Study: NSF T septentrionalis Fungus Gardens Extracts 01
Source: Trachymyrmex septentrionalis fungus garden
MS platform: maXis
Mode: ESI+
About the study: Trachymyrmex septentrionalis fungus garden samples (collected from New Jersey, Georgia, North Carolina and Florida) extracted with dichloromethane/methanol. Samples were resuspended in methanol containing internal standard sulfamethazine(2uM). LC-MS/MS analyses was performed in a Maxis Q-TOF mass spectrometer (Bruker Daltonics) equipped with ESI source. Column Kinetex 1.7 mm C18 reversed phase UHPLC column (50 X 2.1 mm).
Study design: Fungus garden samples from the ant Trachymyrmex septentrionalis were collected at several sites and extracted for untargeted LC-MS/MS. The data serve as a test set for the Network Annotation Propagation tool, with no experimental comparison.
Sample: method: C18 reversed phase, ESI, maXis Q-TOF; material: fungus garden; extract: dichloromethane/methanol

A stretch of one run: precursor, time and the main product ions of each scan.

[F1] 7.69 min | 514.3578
267.184 (19), 313.202 (43), 314.196 (25), 331.211 (43), 371.237 (35), 389.253 (80), 399.139 (34), 425.327 (17), 431.328 (17), 437.237 (18), 446.271 (17), 447.294 (100), 448.301 (20), 505.339 (30)

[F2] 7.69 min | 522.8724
250.806 (31), 255.168 (33), 277.215 (38), 313.199 (69), 339.706 (37), 389.251 (63), 395.485 (58), 429.277 (53), 447.295 (100), 479.248 (66), 501.112 (35), 503.310 (39), 505.321 (38), 506.332 (43)

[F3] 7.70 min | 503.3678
172.101 (61), 189.120 (91), 221.116 (52), 226.171 (100), 249.111 (95), 283.271 (81), 311.101 (57), 319.190 (49), 342.241 (56), 367.269 (55), 411.374 (73), 433.309 (50), 492.111 (54), 501.322 (61)

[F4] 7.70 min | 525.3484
197.120 (2), 331.212 (2), 371.237 (2), 387.242 (2), 389.250 (12), 390.256 (3), 405.231 (2), 447.297 (8), 448.289 (2), 504.309 (2), 522.336 (3), 522.840 (2), 523.841 (2), 525.349 (100)

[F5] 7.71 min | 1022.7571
233.179 (100), 291.212 (78), 377.226 (33), 399.260 (36), 402.700 (24), 411.180 (24), 434.170 (24), 441.246 (23), 507.270 (44), 536.196 (36), 576.513 (32), 608.162 (30), 659.067 (28), 846.657 (24)

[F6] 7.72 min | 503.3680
177.087 (54), 203.109 (100), 233.172 (78), 253.143 (49), 255.085 (50), 257.230 (46), 267.001 (43), 295.104 (64), 382.304 (85), 396.892 (52), 444.978 (53), 469.321 (45), 485.294 (49), 500.444 (61)

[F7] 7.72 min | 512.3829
234.179 (26), 313.196 (46), 331.203 (39), 342.904 (17), 359.194 (24), 371.257 (17), 389.248 (68), 399.146 (18), 445.277 (41), 447.300 (100), 487.312 (21), 503.329 (27), 505.333 (71), 507.337 (20)

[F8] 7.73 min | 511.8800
257.229 (21), 313.201 (26), 331.206 (39), 389.250 (28), 429.272 (23), 445.277 (52), 447.291 (100), 448.291 (21), 487.323 (27), 489.362 (22), 495.116 (21), 503.322 (21), 505.345 (26), 510.330 (36)

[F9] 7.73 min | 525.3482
186.084 (2), 259.013 (2), 313.292 (2), 331.210 (3), 359.685 (2), 389.253 (5), 447.302 (2), 481.199 (2), 486.311 (2), 493.330 (2), 505.324 (2), 522.251 (2), 522.342 (4), 525.349 (100)

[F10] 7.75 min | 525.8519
233.173 (6), 252.142 (6), 275.086 (6), 281.170 (8), 286.034 (5), 313.202 (6), 314.198 (5), 331.200 (8), 447.288 (9), 509.284 (5), 522.851 (6), 523.226 (6), 523.339 (11), 525.852 (100)

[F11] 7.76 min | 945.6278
341.178 (17), 342.187 (11), 359.191 (80), 360.197 (13), 377.200 (54), 378.204 (14), 395.210 (10), 643.403 (100), 644.414 (26), 661.413 (67), 662.418 (26), 663.417 (15), 679.422 (17), 682.630 (7)

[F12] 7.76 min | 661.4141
280.267 (11), 303.120 (11), 311.299 (18), 341.177 (17), 351.301 (21), 352.292 (13), 357.141 (14), 359.189 (100), 375.156 (26), 377.202 (20), 378.205 (21), 395.214 (28), 413.231 (15), 661.416 (28)

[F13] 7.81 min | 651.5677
170.020 (13), 237.223 (12), 265.248 (26), 311.256 (13), 333.294 (11), 351.303 (25), 352.307 (33), 369.311 (100), 379.337 (15), 385.989 (12), 397.348 (24), 440.120 (11), 442.491 (14), 604.318 (11)

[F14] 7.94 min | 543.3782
284.264 (18), 291.223 (12), 309.232 (14), 313.197 (22), 331.205 (38), 372.243 (15), 389.247 (100), 445.279 (13), 447.293 (85), 448.292 (23), 487.314 (17), 503.310 (13), 505.339 (73), 506.336 (22)

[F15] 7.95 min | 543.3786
252.188 (11), 283.265 (13), 313.195 (24), 331.210 (29), 372.238 (19), 379.217 (12), 389.249 (91), 425.317 (22), 447.294 (100), 448.296 (23), 449.299 (12), 503.318 (18), 505.337 (41), 506.325 (12)

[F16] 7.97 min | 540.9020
233.178 (21), 284.270 (15), 313.204 (19), 329.203 (20), 331.211 (58), 365.279 (17), 371.237 (19), 389.249 (98), 390.255 (22), 447.298 (57), 447.363 (19), 448.292 (38), 503.323 (29), 505.332 (100)

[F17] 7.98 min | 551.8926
230.985 (20), 233.175 (51), 265.265 (24), 313.198 (29), 331.217 (31), 339.213 (18), 340.317 (77), 389.254 (88), 390.249 (23), 447.292 (100), 449.293 (17), 495.293 (22), 505.334 (46), 522.357 (18)

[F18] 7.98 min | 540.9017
197.116 (13), 313.193 (18), 331.206 (19), 345.136 (11), 371.243 (19), 389.253 (47), 390.245 (24), 407.233 (11), 425.313 (14), 429.273 (14), 447.290 (100), 503.324 (14), 505.335 (38), 538.350 (15)

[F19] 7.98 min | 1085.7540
300.258 (2), 463.128 (2), 477.283 (2), 499.316 (2), 523.462 (3), 578.884 (2), 666.641 (7), 667.634 (4), 783.017 (2), 797.532 (2), 925.479 (2), 978.297 (2), 1045.696 (2), 1085.755 (100)

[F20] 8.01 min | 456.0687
179.993 (23), 181.000 (9), 182.009 (17), 191.994 (15), 207.005 (87), 208.009 (16), 255.094 (38), 256.101 (12), 257.112 (10), 272.056 (33), 273.061 (6), 289.082 (100), 290.087 (26), 312.994 (7)

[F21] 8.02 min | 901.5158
173.078 (58), 193.124 (27), 211.132 (100), 217.111 (37), 255.162 (32), 401.216 (98), 445.240 (33), 446.242 (29), 483.302 (36), 630.357 (40), 673.372 (29), 674.373 (24), 726.557 (25), 901.522 (84)

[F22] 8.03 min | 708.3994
175.149 (8), 235.146 (10), 298.180 (8), 311.049 (9), 325.172 (11), 361.030 (9), 363.195 (9), 377.315 (33), 378.302 (13), 395.319 (27), 396.323 (8), 448.345 (11), 553.830 (9), 708.402 (100)

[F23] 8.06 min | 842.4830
211.134 (83), 229.140 (100), 230.146 (49), 339.180 (58), 357.183 (49), 439.269 (92), 453.233 (85), 457.276 (63), 479.222 (57), 480.225 (60), 533.328 (53), 580.313 (60), 707.353 (50), 800.004 (75)

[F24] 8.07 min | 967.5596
184.073 (1), 328.769 (1), 333.236 (2), 577.526 (2), 619.035 (2), 716.819 (1), 747.483 (1), 834.689 (2), 879.227 (2), 879.389 (1), 912.557 (1), 964.656 (3), 965.631 (1), 967.561 (100)

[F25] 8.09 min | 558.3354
209.081 (6), 211.093 (5), 226.079 (5), 239.144 (100), 240.145 (15), 338.983 (5), 340.326 (5), 343.206 (37), 344.201 (7), 349.172 (5), 471.209 (6), 500.312 (6), 504.249 (6), 556.830 (5)

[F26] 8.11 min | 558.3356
173.080 (15), 211.096 (19), 221.096 (18), 239.140 (100), 239.207 (13), 240.157 (21), 303.236 (13), 339.192 (14), 343.207 (42), 344.213 (29), 345.210 (26), 347.121 (15), 347.187 (14), 554.862 (14)

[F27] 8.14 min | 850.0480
305.936 (5), 407.247 (5), 493.253 (6), 540.248 (4), 541.305 (5), 547.284 (4), 612.355 (5), 675.986 (10), 728.521 (4), 808.002 (100), 808.224 (4), 809.009 (19), 810.018 (7), 847.434 (5)

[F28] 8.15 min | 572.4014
233.173 (36), 266.137 (25), 313.199 (17), 331.215 (20), 368.353 (20), 371.235 (19), 389.247 (100), 445.272 (18), 447.293 (48), 503.315 (17), 505.330 (61), 563.370 (33), 564.387 (19), 570.358 (23)

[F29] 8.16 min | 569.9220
266.140 (21), 291.154 (15), 331.218 (10), 368.350 (100), 369.354 (11), 370.358 (8), 371.241 (15), 389.260 (12), 390.262 (8), 401.246 (9), 447.292 (25), 505.342 (11), 563.375 (13), 564.373 (9)

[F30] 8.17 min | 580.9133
191.156 (16), 233.173 (29), 264.154 (17), 272.169 (20), 304.120 (17), 329.186 (32), 331.206 (16), 389.250 (100), 429.273 (22), 447.291 (84), 505.335 (51), 523.332 (16), 561.351 (18), 563.372 (59)

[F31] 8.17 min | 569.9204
291.155 (26), 311.292 (19), 313.198 (21), 368.350 (100), 369.350 (22), 371.238 (16), 387.233 (20), 389.247 (37), 394.362 (28), 447.295 (59), 503.316 (23), 505.339 (76), 506.346 (17), 563.366 (16)

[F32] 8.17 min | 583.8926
201.051 (3), 331.211 (6), 379.678 (3), 389.252 (8), 430.293 (4), 447.290 (10), 467.287 (9), 468.292 (5), 499.239 (4), 505.337 (3), 564.376 (5), 576.895 (3), 581.378 (5), 583.891 (100)

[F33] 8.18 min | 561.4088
229.179 (10), 233.182 (7), 239.144 (73), 240.148 (29), 270.870 (7), 307.173 (9), 343.206 (100), 344.210 (32), 345.208 (12), 413.155 (7), 463.268 (9), 547.252 (6), 558.334 (11), 559.374 (8)

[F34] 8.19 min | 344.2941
186.135 (5), 190.123 (4), 205.193 (10), 241.193 (100), 242.198 (16), 243.080 (4), 244.123 (10), 259.242 (7), 307.185 (10), 326.201 (5), 329.223 (11)

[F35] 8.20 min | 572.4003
233.173 (27), 313.205 (57), 331.212 (26), 368.350 (16), 369.356 (30), 371.240 (38), 389.252 (100), 429.280 (19), 447.294 (94), 448.304 (31), 504.321 (18), 505.334 (77), 561.358 (22), 563.376 (71)

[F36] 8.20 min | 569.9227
252.192 (15), 311.294 (20), 313.199 (28), 368.352 (100), 369.359 (20), 389.256 (63), 390.253 (24), 445.278 (17), 447.293 (80), 448.306 (19), 503.314 (20), 505.338 (37), 563.378 (52), 567.387 (17)

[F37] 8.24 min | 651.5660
237.220 (29), 269.159 (13), 286.150 (16), 333.291 (33), 351.300 (100), 352.287 (69), 353.303 (14), 369.307 (79), 377.307 (15), 378.294 (13), 379.316 (19), 381.326 (16), 387.316 (26), 397.353 (23)

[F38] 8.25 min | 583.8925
309.277 (4), 331.210 (13), 389.249 (4), 395.171 (4), 413.216 (6), 448.315 (4), 449.306 (4), 503.307 (4), 505.337 (6), 506.334 (5), 531.293 (6), 545.360 (4), 563.373 (4), 583.891 (100)

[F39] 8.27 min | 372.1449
191.143 (12), 228.040 (5), 260.021 (32), 261.025 (14), 310.027 (4), 316.084 (100), 317.088 (22), 318.081 (4), 335.203 (4), 370.316 (4), 372.147 (70)

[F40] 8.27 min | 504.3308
181.125 (37), 197.088 (12), 221.087 (13), 227.105 (13), 232.164 (15), 247.196 (13), 266.071 (16), 266.166 (11), 309.186 (14), 332.186 (28), 336.136 (12), 387.190 (12), 392.206 (52), 504.331 (100)

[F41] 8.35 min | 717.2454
283.264 (73), 284.266 (31), 311.292 (35), 359.196 (22), 412.290 (20), 575.502 (30), 577.523 (97), 578.524 (45), 579.525 (20), 593.375 (35), 659.289 (100), 660.287 (66), 668.315 (22), 715.433 (21)

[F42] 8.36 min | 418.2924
197.095 (11), 222.059 (15), 234.107 (11), 239.139 (11), 251.114 (12), 260.017 (13), 286.035 (15), 306.166 (39), 307.173 (15), 316.079 (24), 342.120 (12), 364.081 (53), 416.281 (10), 418.287 (100)

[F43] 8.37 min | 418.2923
178.078 (5), 195.067 (4), 197.103 (5), 228.048 (7), 253.159 (11), 260.020 (19), 286.044 (6), 287.037 (6), 306.167 (19), 308.159 (4), 316.077 (4), 364.081 (11), 393.208 (5), 418.293 (100)

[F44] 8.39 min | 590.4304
181.123 (17), 197.092 (18), 242.118 (18), 262.141 (36), 280.154 (64), 281.148 (28), 349.228 (20), 399.138 (17), 419.239 (17), 470.335 (19), 528.323 (19), 530.343 (100), 531.344 (41), 588.343 (44)

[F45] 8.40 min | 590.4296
186.087 (19), 235.153 (18), 251.113 (18), 280.158 (21), 289.005 (23), 309.228 (28), 419.223 (22), 463.262 (26), 470.325 (25), 530.349 (100), 531.348 (53), 587.421 (25), 588.351 (18), 588.413 (29)

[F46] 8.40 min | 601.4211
233.178 (23), 331.212 (54), 389.250 (45), 390.253 (18), 429.273 (16), 447.294 (100), 448.289 (27), 450.312 (13), 487.321 (17), 505.341 (53), 506.335 (20), 507.338 (15), 543.374 (36), 563.377 (44)

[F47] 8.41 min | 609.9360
233.170 (25), 255.161 (28), 313.194 (30), 387.229 (24), 389.254 (50), 429.290 (21), 445.272 (20), 447.290 (67), 503.314 (20), 505.335 (41), 506.337 (25), 563.375 (19), 607.343 (100), 608.353 (47)

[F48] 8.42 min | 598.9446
233.172 (10), 279.214 (10), 309.233 (17), 313.195 (12), 331.209 (17), 389.254 (60), 425.307 (17), 447.294 (100), 448.287 (10), 469.278 (11), 505.337 (31), 561.366 (22), 563.369 (35), 581.413 (13)

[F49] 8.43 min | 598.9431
233.173 (23), 313.198 (36), 331.208 (26), 389.251 (68), 425.308 (21), 445.278 (27), 447.292 (100), 448.300 (29), 505.335 (79), 506.332 (28), 521.406 (14), 545.358 (13), 561.363 (17), 563.382 (44)

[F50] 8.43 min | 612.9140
197.124 (3), 255.155 (3), 313.205 (2), 331.181 (2), 331.210 (5), 371.238 (3), 389.247 (14), 445.271 (4), 447.290 (13), 448.297 (6), 505.338 (6), 506.337 (3), 563.375 (11), 612.914 (100)

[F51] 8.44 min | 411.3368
191.144 (100), 247.205 (29), 263.151 (11), 280.987 (10), 294.181 (9), 294.278 (15), 309.151 (10), 363.254 (14), 364.256 (10), 393.254 (13), 394.313 (38), 395.324 (10), 408.291 (29), 409.289 (78)

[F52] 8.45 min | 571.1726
235.126 (19), 244.006 (13), 281.135 (33), 314.208 (19), 331.220 (40), 331.299 (11), 332.225 (22), 378.046 (16), 399.031 (36), 400.026 (22), 404.186 (38), 405.194 (11), 569.539 (52), 571.173 (100)

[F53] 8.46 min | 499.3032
189.091 (2), 197.090 (2), 206.115 (3), 324.093 (2), 330.175 (2), 335.220 (7), 335.248 (2), 336.221 (3), 343.206 (3), 346.213 (1), 387.217 (2), 390.182 (3), 442.304 (2), 499.302 (100)

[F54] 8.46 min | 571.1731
172.032 (15), 244.037 (15), 297.281 (15), 303.261 (18), 313.207 (17), 327.295 (18), 331.213 (34), 397.235 (17), 399.020 (26), 400.038 (18), 401.028 (16), 404.190 (38), 569.530 (100), 571.172 (65)

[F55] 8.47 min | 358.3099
171.118 (7), 190.122 (13), 191.149 (7), 204.135 (12), 204.159 (8), 205.140 (8), 218.152 (15), 241.196 (100), 242.198 (38), 302.245 (10), 316.302 (6), 343.134 (7), 356.295 (25), 358.313 (35)

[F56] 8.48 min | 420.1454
167.990 (20), 170.048 (18), 191.137 (27), 197.095 (19), 239.138 (21), 253.157 (51), 254.165 (37), 260.018 (49), 316.081 (38), 341.222 (14), 342.093 (16), 364.081 (100), 365.088 (33), 366.088 (18)

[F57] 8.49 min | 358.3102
185.128 (9), 196.175 (12), 202.031 (9), 204.143 (15), 213.166 (10), 219.209 (8), 241.197 (100), 242.199 (40), 246.182 (9), 252.232 (9), 255.246 (8), 260.199 (9), 356.290 (10), 358.310 (64)

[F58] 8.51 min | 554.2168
223.062 (22), 225.042 (28), 226.042 (9), 239.142 (100), 240.147 (21), 266.996 (12), 285.013 (35), 286.013 (11), 299.062 (36), 355.070 (39), 356.072 (16), 357.065 (13), 498.152 (12), 554.214 (12)

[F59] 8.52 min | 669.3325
181.023 (17), 245.097 (13), 260.174 (15), 313.123 (15), 351.305 (31), 352.297 (52), 369.181 (72), 369.309 (30), 370.185 (31), 411.360 (13), 557.215 (41), 613.272 (100), 614.266 (19), 667.558 (15)

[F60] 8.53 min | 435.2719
199.149 (16), 217.189 (21), 255.135 (14), 256.180 (10), 309.217 (14), 323.149 (16), 324.153 (10), 369.317 (8), 380.218 (10), 433.301 (13), 433.359 (10), 435.276 (100)

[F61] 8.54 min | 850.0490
191.142 (5), 275.088 (5), 293.171 (5), 311.296 (5), 357.078 (6), 371.101 (4), 435.263 (6), 675.979 (9), 703.474 (4), 808.001 (100), 809.005 (16), 810.016 (6), 822.867 (6), 848.475 (11)

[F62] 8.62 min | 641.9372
297.278 (5), 313.201 (3), 331.214 (3), 389.245 (9), 390.253 (5), 447.294 (12), 448.313 (5), 503.320 (5), 505.333 (11), 506.330 (4), 563.379 (6), 564.386 (4), 621.416 (6), 641.934 (100)

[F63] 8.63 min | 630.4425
291.218 (20), 313.200 (47), 331.211 (43), 389.249 (100), 429.279 (20), 447.292 (86), 448.297 (26), 503.319 (18), 505.333 (82), 506.341 (27), 561.361 (20), 563.380 (41), 620.407 (18), 621.419 (28)

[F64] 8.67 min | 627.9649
233.169 (13), 313.201 (23), 331.213 (20), 351.303 (44), 369.305 (33), 389.250 (50), 447.292 (100), 448.293 (16), 505.339 (70), 506.338 (24), 563.375 (51), 621.418 (37), 622.417 (17), 625.547 (17)

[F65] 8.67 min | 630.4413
233.180 (23), 309.222 (14), 313.200 (29), 331.207 (29), 389.250 (100), 390.256 (33), 447.293 (83), 448.304 (17), 503.314 (22), 505.340 (66), 506.344 (18), 507.329 (15), 563.381 (51), 621.410 (40)

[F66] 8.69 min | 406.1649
167.990 (13), 169.986 (11), 181.101 (10), 183.118 (21), 189.162 (11), 197.131 (16), 199.139 (10), 225.149 (10), 239.180 (100), 240.184 (19), 289.151 (10), 339.162 (8), 372.316 (9), 373.191 (8)

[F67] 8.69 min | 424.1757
167.992 (35), 170.998 (3), 183.118 (19), 184.123 (10), 197.135 (7), 239.179 (100), 240.181 (19), 257.198 (3), 281.019 (6), 283.104 (3), 406.163 (5), 408.379 (3), 422.311 (20)

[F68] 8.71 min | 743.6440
204.133 (5), 275.232 (3), 372.326 (100), 373.330 (26), 374.332 (5), 603.534 (17), 604.545 (7), 741.494 (5)

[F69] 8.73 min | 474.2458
173.134 (8), 173.883 (6), 191.143 (100), 192.143 (16), 225.125 (11), 240.034 (7), 268.111 (6), 284.116 (13), 306.130 (7), 363.180 (7), 403.198 (6), 418.185 (88), 419.190 (18), 474.248 (99)

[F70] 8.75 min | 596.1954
191.143 (45), 192.149 (14), 269.144 (7), 279.104 (4), 291.159 (6), 383.226 (12), 390.028 (4), 406.058 (9), 446.092 (43), 447.094 (16), 448.088 (10), 540.131 (28), 541.135 (12), 596.195 (100)

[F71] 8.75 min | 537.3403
213.075 (24), 236.129 (75), 237.129 (16), 254.135 (21), 279.161 (14), 320.254 (13), 338.273 (13), 384.289 (13), 420.241 (13), 425.213 (28), 478.329 (15), 484.306 (11), 535.324 (15), 537.337 (100)

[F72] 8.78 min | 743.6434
194.997 (5), 265.255 (4), 372.326 (100), 373.329 (24), 374.334 (13), 419.320 (5), 575.511 (4), 596.378 (4), 603.535 (13), 604.539 (17), 698.477 (5), 741.408 (5), 741.496 (6), 741.524 (6)

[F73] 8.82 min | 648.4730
233.173 (21), 266.253 (10), 333.293 (22), 351.301 (100), 352.297 (26), 367.266 (11), 369.310 (91), 370.313 (30), 377.311 (10), 387.324 (21), 395.328 (13), 531.767 (11), 549.488 (10), 645.409 (11)

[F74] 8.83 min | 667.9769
331.211 (34), 351.300 (49), 352.298 (65), 352.337 (14), 369.308 (100), 370.315 (35), 387.320 (20), 389.252 (49), 411.352 (15), 447.294 (79), 505.335 (45), 563.378 (35), 621.408 (34), 665.580 (84)

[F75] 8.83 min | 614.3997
191.142 (48), 237.129 (27), 239.141 (100), 240.146 (13), 292.116 (13), 295.203 (46), 296.208 (20), 343.208 (37), 344.229 (19), 399.269 (50), 447.269 (28), 464.263 (15), 519.325 (19), 614.397 (16)

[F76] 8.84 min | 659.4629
233.176 (52), 239.142 (22), 309.226 (26), 313.195 (25), 331.213 (57), 389.251 (88), 445.281 (26), 447.298 (70), 504.321 (21), 505.332 (100), 506.333 (31), 563.375 (77), 621.418 (42), 657.404 (43)

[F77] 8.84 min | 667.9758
237.221 (19), 331.204 (26), 351.299 (100), 352.304 (33), 369.309 (53), 387.322 (19), 389.251 (32), 447.291 (34), 448.294 (19), 503.316 (31), 505.333 (48), 563.377 (29), 621.416 (23), 665.586 (54)

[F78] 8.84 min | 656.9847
215.164 (30), 233.177 (65), 309.224 (29), 331.205 (48), 371.233 (37), 389.252 (100), 390.255 (28), 425.311 (33), 429.282 (23), 447.294 (81), 505.337 (74), 506.331 (23), 563.379 (58), 621.417 (51)

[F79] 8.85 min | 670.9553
351.300 (4), 369.313 (3), 371.248 (3), 389.251 (14), 390.258 (5), 447.290 (12), 448.299 (5), 505.337 (10), 506.342 (7), 561.362 (4), 563.372 (11), 564.369 (3), 621.412 (3), 670.955 (100)

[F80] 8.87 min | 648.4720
231.160 (10), 233.174 (17), 351.301 (100), 352.304 (20), 369.313 (44), 370.314 (10), 397.350 (8), 425.320 (8), 529.363 (7), 568.410 (16), 569.434 (11), 590.402 (27), 590.446 (13), 633.565 (14)

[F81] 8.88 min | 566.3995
191.142 (100), 238.109 (8), 239.143 (61), 240.144 (10), 241.148 (10), 265.156 (8), 267.095 (18), 308.232 (9), 351.270 (19), 399.153 (9), 399.266 (53), 400.269 (36), 401.243 (13), 405.245 (9)

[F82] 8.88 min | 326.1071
165.977 (11), 168.987 (9), 199.967 (100), 200.970 (38), 201.960 (24), 202.974 (7), 216.752 (6), 241.200 (12), 242.243 (6), 256.271 (6), 277.010 (6), 277.247 (3), 298.863 (3), 324.323 (5)

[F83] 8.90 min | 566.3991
191.142 (100), 192.190 (8), 239.143 (20), 267.093 (15), 267.122 (10), 267.141 (9), 295.213 (20), 298.054 (8), 351.271 (13), 352.274 (8), 397.141 (11), 399.272 (43), 400.270 (23), 401.266 (11)

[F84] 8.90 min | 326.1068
165.982 (13), 166.984 (22), 192.872 (10), 199.964 (100), 200.062 (14), 200.968 (20), 201.960 (27), 211.983 (7), 237.015 (8), 242.246 (39), 243.153 (17), 243.254 (11), 246.062 (11), 270.292 (11)

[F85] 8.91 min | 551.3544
185.078 (35), 216.140 (17), 247.204 (12), 296.328 (15), 311.261 (13), 327.103 (16), 376.122 (12), 437.337 (12), 439.232 (41), 480.344 (12), 491.331 (15), 549.318 (13), 549.345 (14), 551.361 (100)

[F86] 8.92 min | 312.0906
167.992 (12), 199.967 (12), 228.227 (6), 310.311 (100), 312.091 (15)

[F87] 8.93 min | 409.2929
185.044 (26), 204.975 (6), 211.154 (8), 226.042 (14), 238.221 (7), 242.977 (7), 292.202 (11), 297.166 (100), 298.173 (12), 344.792 (6), 356.111 (11), 362.241 (6), 374.160 (7), 375.295 (10)

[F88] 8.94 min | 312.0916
166.989 (8), 168.991 (4), 169.987 (18), 198.081 (10), 198.958 (11), 199.964 (76), 201.965 (25), 227.141 (9), 268.287 (10), 294.190 (9), 310.275 (21), 310.309 (100), 312.091 (24)

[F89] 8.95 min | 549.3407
183.065 (28), 265.064 (38), 293.196 (22), 376.184 (27), 377.194 (37), 379.202 (29), 437.214 (100), 437.342 (31), 438.230 (43), 489.319 (38), 491.327 (21), 533.343 (26), 547.289 (37), 549.339 (98)

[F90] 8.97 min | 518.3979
191.144 (100), 201.019 (7), 233.118 (6), 238.117 (7), 241.115 (8), 251.050 (7), 284.035 (7), 295.205 (16), 297.178 (7), 351.268 (38), 352.273 (13), 367.270 (8), 377.182 (9), 387.282 (9)

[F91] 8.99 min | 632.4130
211.094 (23), 216.099 (11), 256.160 (9), 262.142 (16), 274.195 (10), 290.134 (17), 293.173 (23), 308.149 (29), 520.276 (14), 572.394 (44), 573.395 (27), 630.398 (20), 630.441 (9), 632.418 (100)
